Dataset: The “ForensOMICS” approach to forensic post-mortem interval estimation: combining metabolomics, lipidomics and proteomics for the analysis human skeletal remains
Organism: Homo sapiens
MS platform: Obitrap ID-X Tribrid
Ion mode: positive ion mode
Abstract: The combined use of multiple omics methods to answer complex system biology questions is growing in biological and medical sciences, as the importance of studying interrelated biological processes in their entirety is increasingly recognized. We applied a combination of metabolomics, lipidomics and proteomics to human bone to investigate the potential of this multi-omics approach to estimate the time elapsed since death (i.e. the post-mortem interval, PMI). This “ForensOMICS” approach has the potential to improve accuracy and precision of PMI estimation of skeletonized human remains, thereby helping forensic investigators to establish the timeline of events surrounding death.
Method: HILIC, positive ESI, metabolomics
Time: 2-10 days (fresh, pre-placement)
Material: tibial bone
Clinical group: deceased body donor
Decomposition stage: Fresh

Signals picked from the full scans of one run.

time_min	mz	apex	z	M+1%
9.76	643.9072	6.3e4	-	-
9.76	329.1811	6.2e4	-	-
9.76	709.4438	5.8e4	-	-
9.78	407.2009	2.0e5	1	18
9.78	418.2056	1.0e5	-	-
9.78	561.2739	8.2e4	-	-
9.78	455.3083	6.0e4	-	-
9.78	351.1636	5.9e4	-	-
9.79	534.2635	9.1e4	-	-
9.80	136.0477	4.1e5	1	6
9.80	329.0912	1.6e5	-	-
9.80	244.0274	1.1e5	-	-
9.80	133.0733	9.0e4	-	-
9.80	397.0790	7.5e4	-	-
9.80	285.1274	5.9e4	-	-
9.81	312.0147	2.2e5	-	-
9.81	307.1093	1.3e5	-	-
9.81	114.0658	1.0e5	-	-
9.81	380.0027	6.5e4	-	-
9.82	130.1587	4.0e5	-	-
9.82	244.1285	3.2e5	1	10
9.82	285.1550	3.2e5	1	10
9.82	490.2377	2.9e5	1	24
9.82	703.5059	2.9e5	2	77
9.82	681.9944	2.1e5	2	52
9.82	769.5449	2.0e5	-	-
9.82	210.0844	1.9e5	-	-
9.82	188.1024	1.6e5	-	-
9.82	638.4697	1.3e5	-	-
9.82	468.2558	1.0e5	-	-
9.82	813.5708	9.3e4	-	-
9.82	393.1855	9.0e4	-	-
9.82	557.9134	8.9e4	-	-
9.82	616.4569	8.9e4	-	-
9.82	513.3858	8.4e4	2	56
9.82	792.5601	6.7e4	-	-
9.82	483.3757	6.4e4	2	35
9.82	563.4018	6.2e4	-	-
9.82	772.6121	5.8e4	-	-
9.82	464.2219	5.7e4	-	-
9.83	322.1478	3.2e5	1	13
9.83	300.1658	1.4e5	1	11
9.83	301.2339	6.2e4	-	-
9.84	295.1369	9.4e4	-	-
9.85	341.1814	2.4e5	1	18
9.86	126.0546	2.7e5	-	-
9.86	392.1904	7.9e4	-	-
9.87	489.2424	1.1e5	-	-
9.87	315.1655	8.0e4	-	-
9.87	498.9004	6.0e4	-	-
9.88	216.9221	8.0e4	-	-
9.89	198.0869	9.7e4	-	-
9.89	467.2604	8.0e4	-	-
9.89	239.1108	8.3e4	-	-
9.89	535.2585	6.3e4	-	-
9.90	430.9131	9.3e4	-	-
9.91	299.1706	8.6e4	1	13
9.91	362.9258	7.1e4	-	-
9.91	259.1394	5.8e4	-	-
9.93	174.4590	1.2e5	3	35
9.93	469.2397	6.8e4	1	23
9.96	336.1634	6.5e4	-	-
9.97	168.0739	4.0e5	1	4
9.97	321.1525	7.5e4	-	-
9.97	449.2115	5.7e4	-	-
9.98	287.2183	1.7e5	1	15
9.98	307.1369	1.4e5	-	-
9.98	464.2223	1.3e5	1	27
9.98	398.2030	9.3e4	-	-
9.98	302.1815	6.5e4	-	-
9.98	426.2457	5.4e4	-	-
9.99	253.1265	3.5e5	1	9
9.99	393.1857	2.0e5	1	16
9.99	189.1229	1.9e5	1	15
9.99	324.1634	1.7e5	1	16
9.99	254.1105	1.3e5	-	-
9.99	532.2489	9.8e4	1	49
9.99	453.2452	9.2e4	1	46
9.99	591.2854	9.1e4	-	-
9.99	356.1923	8.1e4	-	-
9.99	322.1477	7.8e4	-	-
9.99	395.2008	6.5e4	-	-
9.99	359.1920	6.3e4	-	-
9.99	549.2749	5.9e4	-	-
9.99	263.9761	5.8e4	-	-
9.99	590.2896	5.6e4	-	-
9.99	546.2638	5.5e4	-	-
10.00	126.0546	3.9e5	-	-
10.00	378.1747	2.5e5	1	12
10.00	129.0654	2.3e5	-	-
10.00	475.2268	2.2e5	1	25
10.00	437.2114	1.8e5	1	23
10.00	231.1446	1.2e5	-	-
10.00	315.1768	1.0e5	-	-
10.00	429.2925	9.9e4	-	-
10.00	389.9707	8.5e4	-	-
10.00	134.0185	8.1e4	-	-
10.00	211.1048	7.9e4	-	-
10.00	324.9460	7.5e4	-	-
10.00	367.9887	7.5e4	-	-
10.00	534.2637	6.3e4	-	-
10.01	281.1213	1.7e5	-	-
10.02	382.2085	1.7e5	1	23
10.02	404.1901	1.5e5	1	15
10.02	352.1587	1.4e5	-	-
10.02	564.2740	1.3e5	1	20
10.02	372.1876	1.2e5	1	18
10.02	547.2595	1.0e5	-	-
10.02	463.2272	9.9e4	-	-
10.02	644.3119	9.0e4	-	-
10.02	340.1587	8.9e4	-	-
10.02	506.2327	8.1e4	1	29
10.02	301.2339	8.0e4	-	-
10.02	577.2696	7.9e4	-	-
10.02	211.1160	7.3e4	-	-
10.02	310.1479	6.9e4	-	-
10.03	392.1904	1.9e5	-	-
10.03	531.2527	1.8e5	-	-
10.03	269.1214	1.4e5	-	-
10.03	520.2479	1.3e5	1	23
10.03	343.2084	1.0e5	-	-
10.03	509.2709	7.2e4	-	-
10.03	560.2787	6.3e4	-	-
10.03	617.3005	5.4e4	1	36
10.04	435.1958	1.6e5	1	20
10.04	239.1109	7.8e4	-	-
10.05	413.2140	9.0e4	-	-
10.05	173.4595	7.8e4	-	-
10.06	689.3332	8.3e4	1	29
10.07	295.1370	1.3e5	-	-
10.07	478.2378	8.9e4	-	-
10.07	173.4625	8.5e4	-	-
10.07	251.1109	5.4e4	-	-
10.08	301.1498	1.2e5	1	12
10.11	132.0651	1.3e5	-	-
10.12	384.2717	6.3e4	-	-
10.13	235.0782	6.4e4	-	-
10.14	255.2173	1.1e5	-	-
10.14	296.1322	7.1e4	-	-
10.14	773.3844	9.2e4	1	38
10.15	230.1969	1.1e5	-	-
10.16	244.1286	1.1e5	-	-
10.17	181.0579	1.7e5	-	-
10.17	352.1587	6.1e4	-	-
10.18	189.1341	2.8e5	1	10
10.18	203.0398	5.6e4	-	-
10.19	126.0546	3.0e5	-	-
10.22	125.9859	1.8e5	-	-
10.22	281.9038	8.5e4	1	21
10.23	173.0916	1.9e5	1	9
10.24	341.1250	8.1e4	-	-
10.25	229.1177	1.6e5	1	14
10.30	343.2084	8.8e4	-	-
10.31	228.1813	2.9e5	1	11
10.31	286.1390	5.5e4	-	-
10.32	126.0545	3.0e5	-	-
10.32	146.9799	1.2e5	-	-
10.34	241.2016	1.7e5	1	13
10.35	322.1479	2.7e5	1	15
10.35	164.0289	1.3e5	-	-
10.35	300.1659	6.5e4	-	-
10.35	300.0035	5.9e4	-	-
10.35	537.6755	5.8e4	-	-
10.36	281.1213	1.3e5	1	10
10.36	696.4362	6.4e4	-	-
10.36	770.5489	5.6e4	-	-
10.36	460.3113	5.3e4	1	26
10.37	118.0859	3.8e5	-	-
10.37	476.3058	2.1e5	-	-
10.37	506.2325	7.8e4	1	25
10.39	126.0546	3.5e5	-	-
10.40	546.2638	8.8e4	1	31
10.40	414.2458	7.3e4	1	21
10.40	532.2483	6.9e4	1	37
10.41	393.1857	7.3e4	-	-
10.41	535.2593	7.2e4	-	-
10.41	287.2435	5.8e4	-	-
10.42	307.1370	1.2e5	1	18
10.42	173.4617	6.8e4	-	-
10.42	382.2562	6.5e4	-	-
10.43	285.1551	1.5e5	1	15
10.43	437.2116	5.5e4	-	-
10.44	287.2184	1.0e5	1	14
10.46	156.1492	3.3e5	1	10
10.46	508.3249	5.5e4	-	-
10.47	225.0953	5.9e4	-	-
10.49	246.1555	1.0e5	-	-
10.49	563.4021	5.3e4	-	-
10.52	356.1925	9.3e4	-	-
10.52	317.1926	6.2e4	-	-
10.56	365.1054	7.8e4	-	-
10.58	125.9859	2.2e5	-	-
10.58	281.9039	6.3e4	-	-
10.60	501.2451	7.8e4	1	39
10.63	125.9859	1.8e5	-	-
10.65	283.1871	1.1e5	1	15
10.65	510.2662	6.0e4	-	-
10.66	258.1095	1.8e5	1	14
10.71	126.0546	3.5e5	-	-
10.73	342.1769	5.5e4	-	-
10.74	285.2027	3.4e5	1	13
10.74	198.1232	5.9e4	-	-
10.75	166.0529	9.7e4	-	-
10.75	112.0866	5.9e4	-	-
10.79	125.9859	2.4e5	1	5
10.79	552.6859	5.3e4	-	-
10.82	379.2088	6.1e4	1	23
10.82	356.2402	5.9e4	-	-
10.84	150.0134	6.5e4	-	-
10.84	188.1753	2.7e5	1	10
10.84	173.4603	6.2e4	-	-
10.85	558.2659	7.5e4	1	27
10.88	202.1658	2.5e5	1	8
10.91	494.8109	8.4e4	-	-
10.91	471.7953	6.1e4	-	-
10.95	494.8111	1.2e5	-	-
10.98	125.9859	2.2e5	-	-
10.99	131.1288	7.4e4	-	-
10.99	285.2028	5.3e4	-	-
11.04	186.1345	6.1e4	-	-
11.05	125.9859	2.5e5	-	-
11.09	220.1499	9.5e4	3	57
11.15	125.9859	2.7e5	-	-
11.17	401.2616	6.8e4	-	-
11.18	259.1871	1.4e5	1	12
11.26	423.2747	5.6e4	-	-
11.27	564.3577	1.4e5	-	-
11.34	151.0961	7.3e4	-	-
11.35	792.5616	5.7e4	-	-
11.36	652.4102	8.4e4	-	-
11.36	372.2591	7.9e4	-	-
11.36	327.2006	6.8e4	-	-
11.36	416.2851	6.3e4	-	-
11.37	118.0859	3.9e5	-	-
11.37	288.9212	2.2e5	-	-
11.37	328.2323	8.6e4	-	-
11.37	240.1799	7.1e4	-	-
11.37	284.2061	6.6e4	-	-
11.37	356.9089	5.9e4	-	-
11.37	152.9467	5.5e4	-	-
11.48	125.9859	3.3e5	-	-
11.48	494.8108	9.3e4	-	-
11.48	471.7948	6.3e4	-	-
11.66	220.9340	1.3e5	-	-
11.69	118.0859	3.0e5	-	-
11.81	202.2273	1.3e5	-	-
11.93	174.1345	1.5e5	1	7
12.05	118.0859	3.2e5	-	-
12.15	494.8108	1.2e5	-	-
12.15	303.8828	1.2e5	-	-
12.15	471.7948	9.2e4	-	-
12.15	139.9874	6.2e4	-	-
12.16	184.9850	7.4e4	-	-
12.25	471.7947	6.9e4	-	-
12.30	282.9043	5.5e4	-	-
12.43	130.1587	3.3e5	-	-
12.48	494.8109	6.8e4	-	-
12.51	164.9200	1.3e5	-	-
12.53	226.8903	6.3e4	-	-
12.54	287.8602	5.5e4	-	-
12.57	142.9382	1.6e5	-	-
12.58	371.8646	9.4e4	-	-
12.59	118.0859	3.8e5	-	-
12.59	121.9658	9.0e4	-	-
12.62	366.9092	1.4e5	-	-
12.62	381.8737	1.2e5	-	-
12.62	248.0210	9.3e4	-	-
12.62	252.9763	9.0e4	-	-
12.62	486.8577	8.6e4	-	-
12.62	482.9639	6.4e4	-	-
12.62	367.9707	6.2e4	-	-
12.62	257.9317	5.8e4	-	-
12.62	269.9254	5.8e4	-	-
12.63	292.9413	7.9e4	-	-
12.63	481.9023	6.4e4	-	-
12.65	386.8291	6.0e4	-	-
12.75	262.8872	1.5e5	-	-
12.75	297.8967	7.4e4	-	-
12.76	164.9201	9.1e4	-	-
12.76	382.8370	7.0e4	-	-
12.76	284.8691	5.8e4	-	-
12.77	376.8200	6.5e4	-	-
12.79	494.8106	2.2e5	-	-
12.79	471.7948	1.3e5	-	-
12.79	303.8830	9.9e4	-	-
12.89	110.0083	1.1e5	-	-
12.91	128.0189	2.1e5	-	-
12.97	128.0189	3.0e5	1	13
13.00	110.0083	3.0e5	1	5
13.00	202.9966	1.1e5	-	-
13.08	130.1587	2.7e5	-	-
13.34	130.1587	2.7e5	-	-
13.34	118.0859	2.7e5	-	-
13.35	121.9658	7.9e4	-	-
13.48	288.9211	8.6e4	-	-
13.54	226.8904	7.3e4	-	-
13.60	356.8483	6.1e4	-	-
13.66	494.8107	5.9e4	-	-
13.69	282.9043	3.9e5	-	-
13.69	307.9053	9.3e4	-	-
13.70	474.8325	2.7e5	1	10
13.70	480.8495	7.4e4	-	-
13.72	542.8194	1.2e5	1	8
13.72	129.9809	7.0e4	-	-
13.72	144.9917	6.8e4	-	-
13.72	318.8754	6.2e4	-	-
13.73	129.9788	1.0e5	-	-
13.74	344.8750	3.2e5	1	8
13.74	250.9381	6.7e4	-	-
13.75	412.8625	2.2e5	1	9
13.75	362.8855	2.2e5	-	-
13.75	125.9884	1.6e5	-	-
13.75	385.9019	1.5e5	-	-
13.75	448.8335	9.1e4	-	-
13.75	273.9540	8.5e4	-	-
13.75	102.9700	7.8e4	-	-
13.75	386.8636	7.8e4	-	-
13.75	672.7770	6.4e4	-	-
13.75	391.8583	5.8e4	-	-
13.75	578.7905	5.4e4	-	-
13.76	461.8023	5.3e4	-	-
13.78	604.7898	1.2e5	-	-
13.78	112.9781	6.8e4	-	-
13.79	168.0157	5.7e4	-	-
13.86	516.8203	6.4e4	-	-
13.89	127.0579	7.5e4	-	-
13.97	130.1587	2.4e5	-	-
13.97	118.0859	2.2e5	-	-
14.03	118.0859	1.9e5	-	-
14.12	118.0859	1.8e5	-	-
14.18	118.0859	1.9e5	-	-
14.25	118.0859	1.8e5	-	-
14.42	118.0859	1.9e5	-	-
14.49	141.9582	1.2e5	-	-
14.49	127.0579	9.0e4	-	-
14.73	118.0859	2.0e5	-	-
14.75	494.8107	8.6e4	-	-
14.75	471.7950	6.2e4	-	-
14.83	141.9582	1.3e5	-	-
14.83	182.9847	5.4e4	-	-
